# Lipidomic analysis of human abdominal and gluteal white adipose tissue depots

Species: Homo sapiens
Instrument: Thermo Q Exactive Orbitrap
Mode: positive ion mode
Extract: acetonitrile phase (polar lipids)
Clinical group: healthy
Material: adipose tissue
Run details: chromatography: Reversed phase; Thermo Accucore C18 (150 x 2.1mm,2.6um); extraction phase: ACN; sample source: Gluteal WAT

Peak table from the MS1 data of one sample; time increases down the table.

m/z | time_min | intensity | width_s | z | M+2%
358.8546 | 20.19 | 6.5e4 | 24 | - | -
385.1790 | 20.23 | 1.1e5 | 970 | - | -
553.4608 | 20.23 | 6.2e4 | 40 | - | -
908.7906 | 20.23 | 5.8e4 | 24 | - | -
710.6303 | 20.23 | 5.3e4 | 27 | - | -
737.5559 | 20.28 | 4.9e5 | 13 | 1 | -
813.6954 | 20.28 | 4.1e5 | 40 | 1 | -
860.7717 | 20.28 | 3.6e5 | 19 | 1 | 19
865.7267 | 20.28 | 2.8e5 | 19 | 1 | -
732.6005 | 20.28 | 2.2e5 | 16 | 1 | -
425.1355 | 20.28 | 1.6e5 | 901 | - | -
270.3160 | 20.28 | 5.7e4 | 27 | - | -
845.8010 | 20.28 | 5.7e4 | 35 | - | -
808.7399 | 20.32 | 4.9e5 | 45 | - | -
924.8033 | 20.32 | 2.9e5 | 19 | 1 | -
575.8482 | 20.32 | 6.2e4 | 27 | - | -
341.2689 | 20.32 | 5.2e4 | 21 | - | -
929.7585 | 20.37 | 2.6e5 | 19 | 1 | -
284.9937 | 20.37 | 6.6e4 | 27 | - | -
414.1839 | 20.37 | 5.6e4 | 32 | - | -
522.3857 | 20.37 | 5.2e4 | 16 | - | -
371.3274 | 20.45 | 6.5e4 | 104 | - | -
782.7243 | 20.50 | 4.0e5 | 16 | 1 | -
788.6814 | 20.50 | 2.1e5 | 19 | - | -
809.7434 | 20.54 | 2.8e5 | 35 | - | -
696.5788 | 20.54 | 7.0e4 | 85 | - | -
427.2462 | 20.54 | 5.3e4 | 27 | - | -
701.2561 | 20.59 | 6.2e4 | 56 | - | -
712.6097 | 20.59 | 6.2e4 | 43 | - | -
362.2908 | 20.63 | 7.9e4 | 168 | - | -
295.2122 | 20.63 | 5.8e4 | 24 | - | -
928.8336 | 20.68 | 3.9e5 | 16 | 1 | 22
816.5706 | 20.68 | 6.3e4 | 21 | - | -
255.1959 | 20.68 | 6.3e4 | 45 | - | -
818.7823 | 20.68 | 6.2e4 | 29 | - | -
619.3531 | 20.68 | 5.8e4 | 19 | - | -
402.8251 | 20.68 | 5.7e4 | 29 | - | -
575.5046 | 20.68 | 5.5e4 | 24 | - | -
280.2357 | 20.72 | 7.9e4 | 795 | - | -
544.4242 | 20.72 | 6.5e4 | 78 | - | -
593.5991 | 20.72 | 6.0e4 | 72 | - | -
894.8105 | 20.77 | 6.7e4 | 70 | - | -
281.2117 | 20.77 | 6.3e4 | 62 | - | -
904.8253 | 20.81 | 1.4e5 | 32 | - | -
839.7535 | 20.81 | 9.4e4 | 966 | - | -
549.4886 | 20.81 | 8.0e4 | 56 | - | -
476.3305 | 20.81 | 7.3e4 | 104 | - | -
635.8806 | 20.81 | 6.3e4 | 21 | - | -
837.7379 | 20.81 | 6.3e4 | 107 | - | -
843.6849 | 20.85 | 5.0e5 | 13 | 1 | -
769.5277 | 20.85 | 2.8e5 | 13 | 1 | -
926.8178 | 20.85 | 2.2e5 | 21 | 1 | -
931.7734 | 20.85 | 1.7e5 | 21 | 1 | -
764.5729 | 20.85 | 1.6e5 | 11 | - | -
947.7301 | 20.85 | 1.3e5 | 24 | - | -
896.7978 | 20.85 | 7.2e4 | 109 | - | -
623.3050 | 20.85 | 6.9e4 | 107 | - | -
724.6097 | 20.85 | 6.6e4 | 45 | - | -
325.2010 | 20.85 | 6.2e4 | 136 | - | -
289.1784 | 20.85 | 6.1e4 | 19 | - | -
369.4290 | 20.85 | 5.8e4 | 45 | - | -
514.8767 | 20.90 | 8.6e4 | 726 | - | -
263.1647 | 20.90 | 6.8e4 | 54 | - | -
261.0929 | 20.90 | 6.3e4 | 59 | - | -
774.2746 | 20.90 | 5.9e4 | 22 | - | -
730.5854 | 20.95 | 4.7e5 | 16 | 1 | -
713.5576 | 20.95 | 2.2e5 | 14 | 1 | -
665.4618 | 20.95 | 6.7e4 | 91 | - | -
376.3069 | 20.95 | 6.4e4 | 38 | - | -
701.2565 | 20.95 | 6.0e4 | 32 | - | -
335.2210 | 20.95 | 5.8e4 | 24 | - | -
383.3163 | 20.95 | 5.3e4 | 22 | - | -
356.2891 | 20.99 | 6.5e4 | 136 | - | -
290.8672 | 20.99 | 6.2e4 | 32 | - | -
522.3857 | 20.99 | 5.9e4 | 13 | - | -
817.6700 | 21.03 | 1.2e5 | 13 | - | -
319.2252 | 21.03 | 6.3e4 | 46 | - | -
523.4734 | 21.03 | 5.8e4 | 30 | - | -
888.8036 | 21.08 | 3.2e5 | 16 | 1 | -
893.7585 | 21.08 | 2.3e5 | 16 | 1 | -
699.5977 | 21.08 | 7.0e4 | 99 | - | -
575.1263 | 21.08 | 5.1e4 | 19 | - | -
593.4435 | 21.13 | 6.1e4 | 19 | - | -
532.8830 | 21.17 | 5.6e4 | 27 | - | -
862.7877 | 21.21 | 6.1e5 | 19 | 1 | 13
867.7436 | 21.21 | 4.5e5 | 19 | 1 | -
536.8037 | 21.21 | 6.6e4 | 40 | - | -
541.4516 | 21.21 | 5.8e4 | 16 | - | -
402.3586 | 21.21 | 5.7e4 | 29 | - | -
408.9193 | 21.21 | 5.1e4 | 27 | - | -
575.8487 | 21.26 | 4.8e4 | 16 | - | -
688.5228 | 21.35 | 5.4e4 | 27 | - | -
836.7718 | 21.39 | 4.6e5 | 45 | 1 | -
499.9061 | 21.39 | 1.1e5 | 717 | - | -
461.3284 | 21.39 | 7.8e4 | 109 | - | -
845.8014 | 21.39 | 6.5e4 | 13 | - | -
841.7274 | 21.44 | 3.7e5 | 43 | 1 | 19
372.1669 | 21.44 | 5.6e4 | 29 | - | -
293.1737 | 21.48 | 6.4e4 | 176 | - | -
295.2128 | 21.52 | 6.3e4 | 37 | - | -
486.3800 | 21.52 | 5.7e4 | 64 | - | -
446.8889 | 21.57 | 1.2e5 | 839 | - | -
475.3107 | 21.57 | 6.8e4 | 147 | - | -
476.3306 | 21.57 | 6.5e4 | 21 | - | -
261.0775 | 21.57 | 6.4e4 | 24 | - | -
448.3515 | 21.57 | 5.4e4 | 53 | - | -
930.8494 | 21.61 | 3.7e5 | 16 | 1 | -
928.8342 | 21.61 | 2.5e5 | 13 | 1 | -
933.7905 | 21.61 | 1.7e5 | 16 | 1 | -
672.5268 | 21.61 | 5.3e4 | 21 | - | -
363.1723 | 21.61 | 5.3e4 | 29 | - | -
345.2644 | 21.61 | 5.3e4 | 19 | - | -
810.7554 | 21.66 | 4.5e5 | 19 | 1 | -
815.7106 | 21.66 | 3.4e5 | 19 | 1 | -
478.1795 | 21.66 | 6.5e4 | 72 | - | -
358.3686 | 21.66 | 6.2e4 | 32 | - | -
282.2798 | 21.66 | 5.6e4 | 109 | - | -
306.2433 | 21.70 | 6.8e4 | 495 | - | -
687.2033 | 21.70 | 5.4e4 | 56 | - | -
905.8332 | 21.75 | 5.2e5 | 24 | - | -
949.7464 | 21.75 | 1.7e5 | 13 | - | -
577.5202 | 21.75 | 1.4e5 | 85 | - | -
787.8429 | 21.75 | 1.1e5 | 594 | - | -
561.1106 | 21.75 | 7.0e4 | 107 | - | -
326.2332 | 21.75 | 6.6e4 | 290 | - | -
894.8098 | 21.75 | 6.6e4 | 37 | - | -
724.6102 | 21.75 | 5.9e4 | 109 | - | -
383.3165 | 21.75 | 5.8e4 | 128 | - | -
541.4514 | 21.79 | 5.3e4 | 29 | - | -
274.8818 | 21.79 | 5.1e4 | 29 | - | -
372.1669 | 21.83 | 6.5e4 | 29 | - | -
701.2565 | 21.83 | 5.7e4 | 56 | - | -
566.5717 | 21.83 | 5.4e4 | 157 | - | -
623.3054 | 21.88 | 6.4e4 | 66 | - | -
627.5405 | 21.88 | 5.7e4 | 19 | - | -
890.8191 | 21.92 | 2.0e5 | 24 | - | -
504.3914 | 21.92 | 5.6e4 | 29 | - | -
871.7164 | 21.97 | 4.8e5 | 13 | 1 | -
558.4375 | 21.97 | 6.1e4 | 56 | - | -
369.2643 | 21.97 | 6.0e4 | 221 | - | -
665.4620 | 21.97 | 6.0e4 | 50 | - | -
544.4246 | 22.01 | 5.4e4 | 32 | - | -
549.4889 | 22.01 | 5.2e4 | 53 | - | -
593.5996 | 22.06 | 5.5e4 | 112 | - | -
637.4697 | 22.10 | 5.8e4 | 16 | - | -
659.5154 | 22.10 | 5.7e4 | 19 | - | -
864.8038 | 22.15 | 1.3e5 | 45 | 1 | -
869.7587 | 22.15 | 1.3e5 | 35 | - | -
619.3535 | 22.15 | 6.6e4 | 85 | - | -
479.1076 | 22.15 | 4.8e4 | 21 | - | -
845.7007 | 22.19 | 8.4e4 | 11 | - | -
356.3894 | 22.19 | 5.9e4 | 48 | - | -
295.2127 | 22.19 | 5.1e4 | 40 | - | -
642.5334 | 22.23 | 5.7e4 | 136 | - | -
376.3069 | 22.23 | 5.3e4 | 35 | - | -
895.7748 | 22.28 | 1.2e5 | 32 | - | -
328.2571 | 22.28 | 6.3e4 | 80 | - | -
371.8855 | 22.28 | 5.4e4 | 27 | - | -
846.4862 | 22.28 | 5.4e4 | 21 | - | -
710.6307 | 22.28 | 5.3e4 | 35 | - | -
486.3800 | 22.28 | 5.0e4 | 16 | - | -
342.2641 | 22.32 | 5.4e4 | 40 | - | -
552.5083 | 22.32 | 5.3e4 | 32 | - | -
838.7877 | 22.41 | 1.4e5 | 48 | 1 | -
843.7434 | 22.41 | 1.2e5 | 48 | 1 | -
335.2569 | 22.41 | 5.7e4 | 136 | - | -
561.1110 | 22.45 | 6.6e4 | 32 | - | -
643.8363 | 22.45 | 5.4e4 | 29 | - | -
271.1541 | 22.45 | 4.7e4 | 21 | - | -
930.8503 | 22.50 | 2.1e5 | 13 | 1 | -
935.8068 | 22.50 | 1.7e5 | 16 | - | -
870.7629 | 22.50 | 6.6e4 | 29 | - | -
635.8809 | 22.50 | 6.1e4 | 125 | - | -
497.8322 | 22.54 | 6.3e4 | 50 | - | -
311.1273 | 22.54 | 4.8e4 | 35 | - | -
363.1723 | 22.59 | 6.1e4 | 35 | - | -
448.3515 | 22.59 | 5.6e4 | 43 | - | -
550.2191 | 22.59 | 5.4e4 | 37 | - | -
582.8639 | 22.59 | 5.3e4 | 37 | - | -
460.2937 | 22.59 | 4.8e4 | 13 | - | -
687.2036 | 22.63 | 5.2e4 | 43 | - | -
406.9539 | 22.72 | 5.5e4 | 91 | - | -
974.8153 | 22.72 | 5.0e4 | 19 | - | -
369.4292 | 22.76 | 5.8e4 | 19 | - | -
638.3107 | 22.76 | 5.8e4 | 56 | - | -
372.1671 | 22.76 | 5.5e4 | 37 | - | -
426.2190 | 22.76 | 4.5e4 | 21 | - | -
925.7628 | 22.81 | 1.2e5 | 11 | - | -
313.0979 | 22.81 | 4.8e4 | 32 | - | -
436.8589 | 22.85 | 5.8e4 | 27 | - | -
486.3801 | 22.85 | 4.5e4 | 13 | - | -
500.3960 | 22.90 | 5.5e4 | 72 | - | -
659.5156 | 22.90 | 5.4e4 | 27 | - | -
855.8302 | 22.94 | 7.1e4 | 96 | - | -
457.2761 | 22.94 | 6.4e4 | 136 | - | -
295.2128 | 22.94 | 6.4e4 | 155 | - | -
337.2166 | 22.94 | 6.2e4 | 83 | - | -
408.9190 | 22.94 | 5.8e4 | 85 | - | -
518.4073 | 23.03 | 6.0e4 | 205 | - | -
863.7541 | 23.03 | 5.7e4 | 27 | - | -
272.2227 | 23.03 | 5.2e4 | 37 | - | -
297.2066 | 23.03 | 4.4e4 | 40 | - | -
906.8296 | 23.08 | 8.4e4 | 51 | - | -
905.7643 | 23.08 | 6.0e4 | 35 | - | -
615.5798 | 23.08 | 5.2e4 | 27 | - | -
294.2411 | 23.08 | 5.1e4 | 19 | - | -
549.4887 | 23.08 | 4.5e4 | 21 | - | -
894.8106 | 23.12 | 6.0e4 | 69 | - | -
712.6098 | 23.12 | 5.6e4 | 51 | - | -
476.3307 | 23.12 | 5.0e4 | 27 | - | -
351.2535 | 23.21 | 5.1e4 | 22 | - | -
461.3662 | 23.21 | 4.7e4 | 24 | - | -
857.7587 | 23.25 | 2.1e5 | 19 | 1 | -
853.8061 | 23.25 | 1.7e5 | 19 | - | -
378.9013 | 23.25 | 9.9e4 | 821 | - | -
311.1274 | 23.25 | 5.4e4 | 40 | - | -
710.6306 | 23.25 | 5.2e4 | 19 | - | -
672.7788 | 23.25 | 4.5e4 | 16 | - | -
328.2573 | 23.30 | 5.6e4 | 109 | - | -
627.5408 | 23.34 | 5.4e4 | 21 | - | -
461.3282 | 23.34 | 4.5e4 | 22 | - | -
974.8162 | 23.34 | 4.5e4 | 19 | - | -
504.3912 | 23.39 | 5.5e4 | 40 | - | -
356.3894 | 23.43 | 6.4e4 | 69 | - | -
774.2756 | 23.43 | 5.6e4 | 115 | - | -
432.9194 | 23.43 | 5.3e4 | 22 | - | -
481.2851 | 23.43 | 4.7e4 | 35 | - | -
341.2691 | 23.48 | 6.7e4 | 96 | - | -
333.3352 | 23.48 | 5.1e4 | 32 | - | -
415.1068 | 23.48 | 4.8e4 | 19 | - | -
372.1671 | 23.52 | 5.3e4 | 48 | - | -
542.9293 | 23.52 | 5.0e4 | 38 | - | -
373.2957 | 23.57 | 7.7e4 | 381 | - | -
853.7304 | 23.57 | 6.1e4 | 51 | - | -
565.8199 | 23.61 | 6.8e4 | 38 | - | -
623.3054 | 23.61 | 6.7e4 | 59 | - | -
846.4866 | 23.61 | 5.4e4 | 83 | - | -
855.8306 | 23.61 | 5.1e4 | 11 | - | -
261.2220 | 23.61 | 4.6e4 | 22 | - | -
549.4888 | 23.66 | 5.5e4 | 61 | - | -
436.8729 | 23.66 | 5.3e4 | 29 | - | -
797.7431 | 23.66 | 4.9e4 | 32 | - | -
420.9690 | 23.79 | 4.9e4 | 30 | - | -
294.2412 | 23.83 | 6.5e4 | 59 | - | -
500.3957 | 23.83 | 4.9e4 | 22 | - | -
615.5799 | 23.88 | 5.5e4 | 66 | - | -
665.4620 | 23.93 | 6.6e4 | 80 | - | -
964.7861 | 23.93 | 5.8e4 | 54 | - | -
362.2911 | 23.93 | 5.7e4 | 101 | - | -
532.3860 | 23.93 | 5.2e4 | 45 | - | -
638.3103 | 23.93 | 5.1e4 | 13 | - | -
906.8521 | 23.97 | 1.4e5 | 11 | 1 | -
911.8057 | 23.97 | 1.3e5 | 11 | 1 | -
585.5299 | 24.01 | 6.3e4 | 205 | - | -
486.3800 | 24.01 | 5.4e4 | 77 | - | -
593.5996 | 24.01 | 5.3e4 | 69 | - | -
267.2325 | 24.06 | 6.3e4 | 234 | - | -
712.6097 | 24.06 | 5.9e4 | 32 | - | -
342.2643 | 24.06 | 5.3e4 | 37 | - | -
552.5080 | 24.06 | 5.2e4 | 24 | - | -
299.1477 | 24.06 | 5.0e4 | 35 | - | -
352.9847 | 24.06 | 4.9e4 | 45 | - | -
282.2798 | 24.10 | 7.2e4 | 99 | - | -
561.1109 | 24.15 | 6.3e4 | 144 | - | -
450.3586 | 24.15 | 6.3e4 | 42 | - | -
672.5266 | 24.15 | 5.9e4 | 88 | - | -
542.9291 | 24.15 | 5.2e4 | 27 | - | -
368.8838 | 24.15 | 5.1e4 | 27 | - | -
392.9377 | 24.15 | 4.9e4 | 40 | - | -
391.3421 | 24.15 | 4.5e4 | 21 | - | -
557.8648 | 24.24 | 5.5e4 | 24 | - | -
863.7539 | 24.24 | 5.3e4 | 16 | - | -
489.8774 | 24.24 | 5.3e4 | 13 | - | -
333.3354 | 24.24 | 5.3e4 | 58 | - | -
627.5409 | 24.24 | 5.2e4 | 24 | - | -
880.8318 | 24.32 | 8.9e4 | 21 | - | -
427.2463 | 24.32 | 6.6e4 | 147 | - | -
638.3103 | 24.32 | 5.8e4 | 40 | - | -
311.1272 | 24.32 | 5.3e4 | 37 | - | -
341.0944 | 24.32 | 5.3e4 | 21 | - | -
465.3623 | 24.37 | 5.8e4 | 24 | - | -
363.1724 | 24.37 | 5.7e4 | 109 | - | -
905.7629 | 24.37 | 5.7e4 | 75 | - | -
460.2933 | 24.41 | 5.4e4 | 48 | - | -
291.8722 | 24.41 | 4.4e4 | 16 | - | -
426.2192 | 24.46 | 5.1e4 | 27 | - | -
500.3958 | 24.50 | 6.0e4 | 37 | - | -
558.4371 | 24.55 | 5.3e4 | 24 | - | -
351.2532 | 24.55 | 5.1e4 | 48 | - | -
275.2011 | 24.59 | 5.4e4 | 32 | - | -
313.0979 | 24.59 | 5.1e4 | 32 | - | -
687.2037 | 24.63 | 5.7e4 | 37 | - | -
286.9078 | 24.63 | 5.2e4 | 19 | - | -
633.8075 | 24.63 | 4.7e4 | 19 | - | -
504.3914 | 24.68 | 5.8e4 | 32 | - | -
336.2388 | 24.68 | 5.4e4 | 61 | - | -
518.3706 | 24.68 | 4.7e4 | 16 | - | -
894.8113 | 24.72 | 6.0e4 | 64 | - | -
297.2066 | 24.72 | 5.7e4 | 34 | - | -
712.6097 | 24.72 | 5.6e4 | 29 | - | -
270.3162 | 24.72 | 5.4e4 | 101 | - | -
359.8596 | 24.81 | 6.2e4 | 208 | - | -
406.9538 | 24.81 | 6.1e4 | 53 | - | -
356.3893 | 24.81 | 5.6e4 | 19 | - | -
464.9126 | 24.81 | 5.1e4 | 27 | - | -
762.8213 | 24.85 | 7.7e4 | 466 | - | -
497.8322 | 24.85 | 6.3e4 | 112 | - | -
701.2564 | 24.85 | 5.9e4 | 32 | - | -
261.2219 | 24.85 | 5.3e4 | 117 | - | -
672.7790 | 24.90 | 5.7e4 | 32 | - | -
643.8365 | 24.94 | 4.9e4 | 29 | - | -
820.7797 | 24.99 | 4.7e4 | 27 | - | -
905.7635 | 25.03 | 5.5e4 | 61 | - | -
303.1587 | 25.08 | 6.9e4 | 144 | - | -
619.3535 | 25.08 | 6.5e4 | 149 | - | -
908.7926 | 25.08 | 6.2e4 | 125 | - | -
411.1198 | 25.08 | 5.9e4 | 101 | - | -
886.7686 | 25.08 | 5.6e4 | 27 | - | -
504.3912 | 25.08 | 4.7e4 | 19 | - | -
567.8935 | 25.12 | 8.4e4 | 472 | - | -
888.7671 | 25.12 | 7.3e4 | 218 | - | -
528.9134 | 25.12 | 6.5e4 | 35 | - | -
767.7851 | 25.12 | 4.9e4 | 16 | - | -
381.2259 | 25.16 | 5.9e4 | 72 | - | -
367.2475 | 25.16 | 4.4e4 | 24 | - | -
853.7308 | 25.21 | 5.8e4 | 42 | - | -
552.5079 | 25.21 | 5.4e4 | 24 | - | -
341.2690 | 25.21 | 5.4e4 | 13 | - | -
770.8525 | 25.25 | 2.3e5 | 568 | - | -
633.8074 | 25.25 | 4.6e4 | 19 | - | -
894.8101 | 25.30 | 6.3e4 | 35 | - | -
557.8646 | 25.30 | 5.9e4 | 56 | - | -
457.2758 | 25.30 | 5.0e4 | 58 | - | -
846.4868 | 25.30 | 4.8e4 | 40 | - | -
974.8156 | 25.30 | 4.7e4 | 13 | - | -
460.9254 | 25.34 | 9.3e4 | 447 | - | -
523.4733 | 25.34 | 6.1e4 | 56 | - | -
659.5151 | 25.34 | 5.9e4 | 32 | - | -
260.9495 | 25.34 | 5.3e4 | 29 | - | -
474.9415 | 25.39 | 9.4e4 | 594 | - | -
311.1274 | 25.39 | 5.6e4 | 19 | - | -
685.4945 | 25.39 | 5.3e4 | 32 | - | -
845.8015 | 25.43 | 6.3e4 | 301 | - | -
863.7542 | 25.43 | 5.9e4 | 64 | - | -
335.2566 | 25.43 | 5.6e4 | 40 | - | -
537.1678 | 25.43 | 5.4e4 | 19 | - | -
426.2191 | 25.43 | 5.2e4 | 45 | - | -
269.1373 | 25.43 | 4.5e4 | 16 | - | -
696.5790 | 25.47 | 7.0e4 | 502 | - | -
544.4245 | 25.47 | 6.4e4 | 232 | - | -
638.3103 | 25.47 | 6.1e4 | 21 | - | -
852.7322 | 25.47 | 5.3e4 | 16 | - | -
556.9444 | 25.47 | 5.2e4 | 96 | - | -
635.8810 | 25.52 | 8.1e4 | 127 | - | -
906.8278 | 25.52 | 8.0e4 | 154 | - | -
680.5835 | 25.52 | 4.8e4 | 24 | - | -
561.1108 | 25.56 | 5.6e4 | 24 | - | -
333.3006 | 25.61 | 9.7e4 | 1206 | - | -
699.5977 | 25.61 | 7.1e4 | 200 | - | -
432.9193 | 25.61 | 5.8e4 | 96 | - | -
461.3655 | 25.61 | 5.0e4 | 53 | - | -
855.8307 | 25.65 | 6.1e4 | 82 | - | -
575.8488 | 25.70 | 6.8e4 | 303 | - | -
627.2377 | 25.70 | 5.6e4 | 32 | - | -
341.2690 | 25.74 | 5.8e4 | 58 | - | -
876.7347 | 25.74 | 5.6e4 | 29 | - | -
820.7801 | 25.74 | 5.1e4 | 27 | - | -
500.3959 | 25.74 | 5.0e4 | 24 | - | -
270.3161 | 25.78 | 5.9e4 | 56 | - | -
642.5337 | 25.78 | 5.9e4 | 114 | - | -
326.3425 | 25.78 | 5.5e4 | 56 | - | -
830.8095 | 25.78 | 5.3e4 | 74 | - | -
767.7859 | 25.78 | 4.9e4 | 35 | - | -
680.5841 | 25.83 | 5.6e4 | 13 | - | -
902.8186 | 25.87 | 5.6e4 | 19 | - | -
504.3915 | 25.87 | 5.3e4 | 13 | - | -
357.2044 | 25.87 | 5.2e4 | 58 | - | -
710.6304 | 25.87 | 5.1e4 | 27 | - | -
974.8149 | 25.87 | 4.8e4 | 16 | - | -
964.7858 | 25.92 | 6.3e4 | 133 | - | -
416.3743 | 25.92 | 5.3e4 | 32 | - | -
406.9537 | 25.96 | 6.1e4 | 56 | - | -
281.2118 | 26.01 | 6.7e4 | 489 | - | -
272.2227 | 26.01 | 6.5e4 | 13 | - | -
450.8967 | 26.01 | 6.3e4 | 58 | - | -
426.2191 | 26.01 | 6.1e4 | 16 | - | -
303.2901 | 26.01 | 5.9e4 | 50 | - | -
363.1725 | 26.01 | 5.9e4 | 27 | - | -
633.8075 | 26.01 | 5.6e4 | 56 | - | -
643.8365 | 26.01 | 5.5e4 | 35 | - | -
311.2951 | 26.01 | 4.7e4 | 42 | - | -
542.9289 | 26.05 | 6.3e4 | 58 | - | -
896.7983 | 26.09 | 1.0e5 | 261 | - | -
261.1492 | 26.14 | 6.4e4 | 19 | - | -
585.5299 | 26.14 | 6.0e4 | 56 | - | -
552.5076 | 26.14 | 5.7e4 | 40 | - | -
399.3480 | 26.14 | 4.9e4 | 21 | - | -
294.2411 | 26.18 | 7.2e4 | 133 | - | -
518.3705 | 26.18 | 5.5e4 | 32 | - | -
402.3585 | 26.23 | 7.0e4 | 66 | - | -
